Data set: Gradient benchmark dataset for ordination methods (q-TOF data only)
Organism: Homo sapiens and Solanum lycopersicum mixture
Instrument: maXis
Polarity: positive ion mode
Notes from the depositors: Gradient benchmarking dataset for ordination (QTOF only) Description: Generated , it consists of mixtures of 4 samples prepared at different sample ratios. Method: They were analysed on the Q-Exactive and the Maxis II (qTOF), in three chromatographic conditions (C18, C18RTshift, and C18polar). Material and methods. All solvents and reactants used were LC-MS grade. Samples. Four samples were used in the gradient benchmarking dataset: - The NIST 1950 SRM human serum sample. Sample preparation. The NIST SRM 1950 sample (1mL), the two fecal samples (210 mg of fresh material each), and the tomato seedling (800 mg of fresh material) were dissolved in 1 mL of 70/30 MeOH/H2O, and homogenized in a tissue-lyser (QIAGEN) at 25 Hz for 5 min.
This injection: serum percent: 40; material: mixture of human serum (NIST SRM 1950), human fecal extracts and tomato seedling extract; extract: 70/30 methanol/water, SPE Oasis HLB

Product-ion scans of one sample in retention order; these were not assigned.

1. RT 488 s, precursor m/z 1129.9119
359.295 100
360.298 24
341.284 14
323.274 5

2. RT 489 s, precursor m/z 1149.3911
399.288 100
359.295 79
755.529 26
360.298 21
400.290 19
773.541 14
756.530 13
341.285 9
774.545 8
357.279 8

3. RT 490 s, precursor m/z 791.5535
451.273 100
433.264 67
452.274 20
791.547 19
415.254 17
434.266 13
361.264 11
455.308 10
184.073 8
399.285 7

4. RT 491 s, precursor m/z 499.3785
499.375 100
469.362 26
184.074 21
451.280 13
433.265 11
470.365 10
236.150 9
155.010 7
497.358 7
98.984 6

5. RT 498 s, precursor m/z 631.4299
353.201 100
271.122 19
354.203 15
371.212 15
335.192 15
319.223 11
253.110 9
629.296 8
320.227 5
337.117 4

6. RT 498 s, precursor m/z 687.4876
391.246 100
319.225 48
392.246 21
320.228 8
393.255 6
331.226 5
353.164 4

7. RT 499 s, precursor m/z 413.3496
151.077 100
191.109 49
205.124 22
177.094 20
152.079 14
185.133 8
147.112 6
123.084 5
283.202 5
192.111 5

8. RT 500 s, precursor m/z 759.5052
391.244 100
184.077 36
392.253 25
185.073 7
393.256 6
391.177 5
353.259 4
395.275 4
457.318 4
309.127 4

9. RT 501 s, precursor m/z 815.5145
815.513 100
552.534 6
554.533 4
184.078 3
553.535 3
195.096 3
490.189 3
284.297 2
293.181 2
466.148 2

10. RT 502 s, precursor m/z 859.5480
859.540 100
127.040 2
272.038 1
95.088 1
339.150 1
86.101 1

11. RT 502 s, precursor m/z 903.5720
903.565 100
901.561 5
367.195 4
480.292 3
119.089 3
487.375 3
171.118 3

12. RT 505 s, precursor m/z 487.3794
487.377 100
250.073 36
449.260 13
232.066 8
431.244 6
251.075 6
485.349 5
447.217 4
343.315 3
146.023 3

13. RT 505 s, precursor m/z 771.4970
771.487 100
397.272 92
398.277 24
399.277 4
357.275 4

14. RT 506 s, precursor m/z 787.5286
785.466 100
449.258 63
787.519 37
184.076 19
431.250 16
450.262 14
413.239 10
449.215 6
432.249 5

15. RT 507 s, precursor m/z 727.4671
727.460 100
335.253 2
193.117 2
545.393 2
133.090 2
227.132 2
336.258 2
211.128 1
641.360 1
337.186 1

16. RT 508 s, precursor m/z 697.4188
697.413 100
361.271 15
362.279 4
639.401 3
524.502 3
95.088 3
449.268 2
357.283 2
431.247 1
525.490 1

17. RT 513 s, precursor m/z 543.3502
487.278 100
104.109 56
341.306 21
146.983 18
506.361 14
488.281 7
216.978 6
184.075 5
506.295 5
341.256 5

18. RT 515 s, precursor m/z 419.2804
419.276 100
136.041 18
152.038 7
293.135 5
204.066 4
359.255 3
339.215 3
154.052 3
180.030 2
218.082 2

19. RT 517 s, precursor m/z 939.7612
639.486 100
357.231 45
640.489 38
375.242 17
339.221 13
358.235 9
641.492 8

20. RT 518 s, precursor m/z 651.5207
351.250 100
352.254 20
323.255 11

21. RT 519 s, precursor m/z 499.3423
499.337 100
335.256 86
481.328 26
336.261 17
317.245 10
480.319 9
482.328 8

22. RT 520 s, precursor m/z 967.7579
667.481 100
357.232 59
668.486 45
639.485 27
375.243 24
339.221 17
358.236 10
669.488 9
640.487 9

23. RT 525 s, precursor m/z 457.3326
457.329 100
321.276 11
165.091 8
455.331 7
295.191 4
98.975 3
131.088 3
277.182 2
322.277 2
335.131 2

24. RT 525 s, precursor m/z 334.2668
240.271 100
91.055 60
332.332 43
241.275 13
295.198 10
313.204 6
285.182 5
296.202 5

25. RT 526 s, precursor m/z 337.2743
268.299 100
269.307 27
291.195 10
147.119 8
183.014 7
116.989 6
296.199 6
165.007 6
95.085 6
144.097 6

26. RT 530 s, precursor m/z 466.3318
294.316 100
295.319 24
312.324 23
155.010 8
466.330 6
313.329 6
392.289 5
448.317 5
165.092 4

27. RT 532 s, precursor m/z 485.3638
485.359 100
321.275 43
322.277 14
445.271 5
483.343 4
365.302 3
188.074 3
185.123 3
323.288 3

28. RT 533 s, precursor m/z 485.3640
485.359 100
321.277 35
322.280 9
323.285 3
187.073 3
483.351 2
145.075 1
160.079 1
239.007 1
442.317 1

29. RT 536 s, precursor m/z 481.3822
144.082 100
203.120 18
145.085 11
165.093 9
174.091 9
156.084 5
132.079 5
204.124 4

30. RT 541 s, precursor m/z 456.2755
456.270 100
438.261 74
439.257 18
165.091 13
149.099 12
189.167 7
355.225 6
175.114 6
173.102 5
331.221 5

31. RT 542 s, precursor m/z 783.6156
485.360 100
484.351 40
486.364 30
184.076 6
321.276 4

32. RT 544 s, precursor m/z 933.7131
635.454 100
636.458 37
355.216 28
373.227 12
637.461 8
356.219 6
337.205 5

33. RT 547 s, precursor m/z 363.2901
294.314 100
190.132 85
322.213 59
151.113 52
98.976 52
96.998 51
181.128 44
140.086 41
160.123 41
321.206 41

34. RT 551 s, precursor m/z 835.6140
485.359 100
484.352 60
373.233 51
486.364 29
374.236 10
321.277 8
487.369 7
484.302 5

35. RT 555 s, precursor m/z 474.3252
196.061 100
178.051 54
160.040 15
197.065 10
134.062 7
179.056 6
153.043 6
132.044 5

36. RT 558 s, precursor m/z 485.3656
321.275 100
322.284 26
187.066 6
322.246 5
186.063 5

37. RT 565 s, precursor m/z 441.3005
441.296 100
98.976 17
121.103 12
335.190 11
333.207 10
134.997 9
165.087 8
187.147 8
107.087 8
201.156 7

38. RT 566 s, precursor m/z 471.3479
321.275 100
322.287 28
151.073 22
213.092 22
469.324 13
243.053 9
196.055 8
178.060 8
214.092 8
147.139 7

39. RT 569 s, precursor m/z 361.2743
98.976 100
116.985 36
173.133 32
159.113 26
95.084 21
320.168 21
336.229 21
95.049 20
134.998 20
191.119 20

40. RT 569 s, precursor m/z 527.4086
189.122 100
198.128 92
358.260 76
377.234 66
98.976 28
358.762 28
116.986 14
378.238 11
335.222 10
134.996 9

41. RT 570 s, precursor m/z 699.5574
361.269 100
362.273 22
358.262 18
358.763 10
198.128 9
189.122 5

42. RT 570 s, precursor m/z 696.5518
361.269 100
358.262 46
358.763 21
198.128 15
189.122 10
362.273 9
359.265 6
377.234 6

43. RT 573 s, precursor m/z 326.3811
186.222 100
228.898 26
225.077 12
137.066 10

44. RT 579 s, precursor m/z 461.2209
165.090 100
189.007 11
205.122 10
164.081 10
426.343 9
203.019 9
217.032 8
461.217 7
309.133 6
166.096 5

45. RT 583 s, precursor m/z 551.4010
337.203 100
319.192 29
167.024 24
149.013 22
338.205 21
131.002 18
197.121 17
263.235 14
337.273 8
223.048 8

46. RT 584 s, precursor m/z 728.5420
377.262 100
374.255 18
337.201 15
374.757 11
375.252 8
378.266 8
338.207 4
197.119 4

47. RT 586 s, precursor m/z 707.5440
377.263 100
375.249 91
353.262 62
376.253 31
378.263 21
354.266 21
622.017 8
378.225 7
341.130 7
379.258 6

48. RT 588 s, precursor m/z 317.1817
317.178 100
146.997 17
189.044 12
245.104 9
165.009 8
187.024 8
179.025 8
171.028 7
279.126 7
110.975 7

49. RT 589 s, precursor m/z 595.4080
317.176 100
335.187 84
318.179 20
336.191 16

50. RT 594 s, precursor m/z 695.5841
339.284 100
379.278 64
376.250 57
375.247 26
380.288 24
340.286 15
377.252 14
184.072 12
378.265 9
377.218 7

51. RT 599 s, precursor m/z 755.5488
184.073 100
375.250 74
403.277 47
404.287 16
376.253 15
374.300 14
401.256 7
375.305 5

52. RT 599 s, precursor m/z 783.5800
403.279 100
184.073 49
404.283 26
401.264 8
402.268 6
405.288 5

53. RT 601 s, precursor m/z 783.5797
403.279 100
184.074 33
404.281 24
401.266 10

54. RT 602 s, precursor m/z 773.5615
403.279 100
393.260 92
394.263 28
404.280 23
401.266 19
343.259 6
402.260 5
405.281 5
393.190 4

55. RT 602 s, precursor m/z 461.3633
225.043 100
299.060 97
203.107 90
165.092 84
223.064 64
300.061 31
281.051 24
229.122 22
285.008 21
166.098 20

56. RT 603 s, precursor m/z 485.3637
321.273 100
114.094 69
322.277 53
225.041 46
226.057 37
184.991 34
356.323 34
365.153 34
319.268 32
223.072 31

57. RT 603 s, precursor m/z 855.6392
485.358 100
486.361 41
487.363 12
484.350 10
393.258 6
165.096 5

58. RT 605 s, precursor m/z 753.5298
375.250 100
401.263 96
402.268 31
376.253 25
184.076 9
125.022 6
403.275 6

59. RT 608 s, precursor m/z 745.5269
375.250 100
393.261 85
394.263 23
376.255 21

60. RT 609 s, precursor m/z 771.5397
393.261 100
403.282 56
401.264 17
394.265 15
404.284 10
402.268 5
184.073 5

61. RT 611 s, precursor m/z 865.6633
485.359 100
486.365 32
403.281 26
484.355 18
483.342 13
321.279 10
404.282 8
487.364 6
227.105 5

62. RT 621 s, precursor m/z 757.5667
184.075 100
401.267 72
402.271 18
379.282 16
380.286 5
185.079 4

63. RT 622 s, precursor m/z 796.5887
440.288 100
441.295 44
379.283 35
441.256 26
184.077 19
437.191 14
442.292 13
437.328 12
439.278 12
491.265 10

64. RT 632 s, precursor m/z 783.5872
401.267 100
405.299 39
402.269 34
184.074 19
406.302 5
403.273 4

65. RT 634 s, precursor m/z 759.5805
184.075 100
377.266 96
405.297 77
406.300 21
378.270 20
185.076 5

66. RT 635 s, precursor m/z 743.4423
743.433 100
519.294 22
465.213 18
405.305 11
520.307 9
405.269 3
519.228 3
377.280 3
184.079 2
466.201 2

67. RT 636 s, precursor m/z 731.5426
377.266 100
378.269 39
184.075 38
379.285 12
405.292 11
453.217 9
243.086 8
451.149 7
375.254 6
125.021 6

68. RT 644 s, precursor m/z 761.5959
405.298 100
379.282 46
184.075 34
406.302 25
377.268 23
380.286 9
378.270 7

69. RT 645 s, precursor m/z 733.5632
377.267 100
378.271 23
379.280 21
380.284 4

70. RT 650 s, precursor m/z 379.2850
379.281 100
189.008 10
185.019 8
187.006 6
187.023 6
357.234 6
199.035 5
213.044 5
223.029 5
193.053 5

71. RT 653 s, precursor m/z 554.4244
339.225 100
340.224 30
357.230 29
223.051 22
321.213 22
376.273 20
149.014 17
395.249 13
413.259 13
167.023 12

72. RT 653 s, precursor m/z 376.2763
339.222 100
357.232 22
149.013 20
321.210 16
167.028 14
131.006 14
340.227 12
121.066 9
223.050 8
121.102 7

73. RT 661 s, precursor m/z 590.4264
377.237 100
359.225 81
210.128 80
401.237 56
321.281 42
219.134 32
400.276 30
419.247 29
400.773 20
378.242 17

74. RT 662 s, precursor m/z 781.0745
403.282 100
400.274 17
404.285 16
400.776 9
210.129 4

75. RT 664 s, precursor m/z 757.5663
184.075 100
403.282 96
404.286 24
377.267 22
378.271 5
185.079 5

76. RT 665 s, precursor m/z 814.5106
375.197 100
184.073 55
374.193 40
435.220 28
376.201 26
332.179 23
437.210 20
403.278 16
333.179 14
610.443 14

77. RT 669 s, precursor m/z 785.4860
184.075 100
785.483 75
491.261 15
403.281 14
535.294 7

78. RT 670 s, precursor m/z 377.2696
377.266 100
113.062 20
295.264 13
125.023 6
296.266 4
95.050 3
157.019 3
114.068 3
96.054 3
277.239 3

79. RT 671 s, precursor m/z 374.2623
113.062 100
351.218 51
369.235 47
277.253 39
295.266 36
95.051 30
177.009 16
98.975 14
116.989 14
219.021 13

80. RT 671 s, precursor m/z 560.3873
277.255 100
295.265 22
278.256 21
113.061 18
183.036 17
197.048 16
187.028 14
209.085 12
411.204 12
367.196 11

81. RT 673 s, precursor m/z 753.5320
377.267 100
399.251 50
378.271 23
400.252 14
184.074 7
403.284 5
125.022 5

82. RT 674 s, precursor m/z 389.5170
136.041 100
108.046 22
374.270 17
154.050 9
110.062 9
138.054 4
239.237 4

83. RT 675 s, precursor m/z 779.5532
403.282 100
399.251 65
184.073 23
404.283 23
400.256 21
392.284 9
721.482 6
405.298 4

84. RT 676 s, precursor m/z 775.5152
399.251 100
403.279 61
395.276 25
399.204 18
400.256 10
401.262 9
337.253 9
597.406 8
392.284 7
291.192 7

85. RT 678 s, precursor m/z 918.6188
490.295 100
491.296 42
337.255 36
508.306 21
357.281 11
319.244 9
492.298 8
338.260 7
527.319 6
509.300 6

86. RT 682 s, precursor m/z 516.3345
178.052 100
160.041 71
134.062 67
238.073 57
179.056 25
132.046 19
196.063 17
144.061 10
239.074 8
160.015 8

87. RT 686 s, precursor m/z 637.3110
581.242 100
393.087 54
525.180 51
337.025 49
582.247 34
637.305 23
526.188 14
147.119 11
469.116 11
239.046 10

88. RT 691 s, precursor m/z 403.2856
403.283 100
117.961 15
115.966 14
113.060 13
148.962 9
247.934 9
125.018 6
135.970 6
177.982 6
116.974 5

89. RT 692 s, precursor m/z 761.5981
403.282 100
184.075 38
404.285 26
381.298 8

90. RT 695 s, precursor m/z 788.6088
184.075 100
404.286 36
403.283 35
250.178 19
405.289 12
236.161 8
266.175 7
406.291 6
251.186 5

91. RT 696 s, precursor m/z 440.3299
440.326 100
158.035 25
305.283 14
160.051 5
306.285 3
159.040 2
199.070 2
200.078 2
137.061 2
176.040 2

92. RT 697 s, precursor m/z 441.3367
441.331 100
158.035 61
305.282 27
306.285 9
199.075 7
159.043 6
160.049 4
176.044 2

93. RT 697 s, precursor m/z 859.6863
441.334 100
440.326 53
442.335 30
857.664 16

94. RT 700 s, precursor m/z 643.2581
643.254 100
641.448 13
331.209 8
184.078 7
189.128 7
223.106 7
209.077 6
351.227 6
640.507 6
109.098 6

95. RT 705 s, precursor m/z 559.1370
559.134 100
223.065 6
225.045 6
301.061 6
357.067 5
299.059 5
226.051 5
227.034 5
285.009 4
147.120 4

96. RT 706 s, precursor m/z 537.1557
285.011 100
299.063 90
225.044 85
355.071 79
223.063 58
535.267 38
356.069 30
300.063 29
286.010 24
281.054 23

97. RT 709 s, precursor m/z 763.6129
379.281 100
407.314 43
380.287 29
184.075 28
408.318 12
185.078 9
250.178 5
355.262 5

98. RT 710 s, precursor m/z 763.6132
379.283 100
407.314 50
184.074 44
380.284 19
408.315 12
185.082 7
250.182 7
186.080 5
355.264 5
357.281 5

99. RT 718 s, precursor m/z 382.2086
189.007 100
174.991 87
185.012 83
203.023 52
199.028 50
191.002 39
187.008 37
131.001 31
176.987 30
157.014 28

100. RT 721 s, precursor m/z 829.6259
447.307 100
448.312 25
405.299 11
406.323 7
387.282 5
449.317 4

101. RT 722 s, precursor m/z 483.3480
483.345 100
481.361 18
465.337 6
282.878 6
221.010 6
88.079 5
256.896 5
144.099 5
209.080 5

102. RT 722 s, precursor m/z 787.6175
184.075 100
405.299 39
406.299 11
185.078 7
785.484 5

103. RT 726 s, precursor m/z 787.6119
405.298 100
406.302 26
184.075 10

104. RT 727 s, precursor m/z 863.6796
481.366 100
482.367 35
405.297 16
483.375 6
485.357 5

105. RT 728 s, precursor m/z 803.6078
405.297 100
421.293 95
422.295 27
406.303 22
423.308 5
184.076 5

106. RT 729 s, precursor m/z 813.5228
184.074 100
519.293 71
535.288 23
520.294 21
536.297 11
405.295 10
337.273 10
335.256 9
261.217 7
811.524 7

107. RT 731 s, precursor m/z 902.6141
492.309 100
493.315 37
339.265 20
321.259 9
357.278 9
494.312 7
340.279 6
508.310 4
543.199 4

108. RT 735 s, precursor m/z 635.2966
575.261 100
576.270 38
607.293 27
547.264 24
607.250 13
577.263 13
475.216 13
548.267 11
589.249 9
608.298 8

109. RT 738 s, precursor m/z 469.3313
187.038 100
188.070 42
159.092 38
469.332 16
146.063 14
188.039 8
189.077 7
339.230 7
144.080 6
189.045 6

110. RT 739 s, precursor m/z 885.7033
454.341 100
455.346 29
885.696 11
456.346 5

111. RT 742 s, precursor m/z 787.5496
184.074 100
787.547 15
185.080 6

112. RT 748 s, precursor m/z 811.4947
184.075 100
811.499 35
185.080 13
533.268 6
519.297 5
357.288 5

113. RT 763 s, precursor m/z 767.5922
357.280 100
184.075 70
358.281 33
195.139 12
339.262 8
175.152 6
359.285 6
215.179 6
313.279 5
229.194 4

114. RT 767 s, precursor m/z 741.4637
741.453 100
491.262 51
306.282 28
492.257 17
630.439 16
629.439 15
184.075 7
369.356 6
307.229 6
307.276 6

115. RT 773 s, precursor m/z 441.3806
235.171 100
287.235 89
205.193 85
123.119 76
175.155 76
173.138 72
233.197 67
125.137 53
147.123 53
217.160 52

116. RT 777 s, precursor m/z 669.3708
306.279 100
286.028 22
307.281 17
669.362 15
346.086 15
318.053 14
320.045 11
288.020 11
364.096 9
622.027 8

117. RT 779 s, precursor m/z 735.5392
610.444 100
592.437 79
184.074 64
717.520 58
718.527 46
735.536 37
593.442 30
611.452 27
719.534 15
612.444 12

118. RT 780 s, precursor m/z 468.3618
468.359 100
305.281 21
186.065 21
165.090 16
85.031 5
365.208 5
127.039 5
